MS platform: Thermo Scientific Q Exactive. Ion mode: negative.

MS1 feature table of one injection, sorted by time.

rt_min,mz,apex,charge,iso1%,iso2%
10.91,119.947,2.4e5,-,-,-
10.91,183.963,1.2e5,-,-,-
10.91,142.998,1.2e5,-,-,-
10.91,199.805,1.1e5,-,-,-
10.92,124.052,2.9e5,-,-,-
10.92,116.111,2.8e5,-,-,-
10.92,197.808,2.6e5,-,-,-
10.92,195.810,2.1e5,-,-,-
10.92,92.928,1.7e5,-,-,-
10.92,160.842,1.3e5,-,-,-
10.93,162.839,1.5e5,-,-,-
10.95,180.143,1.2e5,-,-,-
10.97,123.963,2.5e5,-,-,-
11.00,209.949,3.8e5,1,12,-
11.02,116.031,3.4e5,-,-,-
11.02,123.963,2.5e5,-,-,-
11.02,179.988,1.5e5,-,-,-
11.02,537.664,1.4e5,-,-,-
11.06,163.040,1.9e5,-,-,-
11.09,327.063,1.5e5,-,-,-
11.12,514.672,1.7e5,-,-,-
11.17,93.034,1.4e5,-,-,-
11.17,525.664,2.6e5,1,23,-
11.17,262.069,2.4e5,1,10,-
11.18,119.050,1.4e5,1,13,-
11.19,116.111,3.8e5,-,-,-
11.22,124.050,2.0e5,-,-,-
11.22,208.934,1.6e5,-,-,-
11.22,179.990,1.5e5,-,-,-
11.23,183.004,1.6e5,-,-,-
11.23,235.953,4.2e5,-,-,-
11.23,225.015,4.1e5,-,-,-
11.24,278.000,1.5e5,-,-,-
11.24,116.111,4.1e5,-,-,-
11.24,180.144,1.5e5,1,10,-
11.26,172.957,1.7e5,-,-,-
11.26,526.166,1.3e5,-,-,-
11.27,124.984,1.8e5,-,-,-
11.28,123.962,2.8e5,-,-,-
11.28,513.664,1.7e5,2,56,-
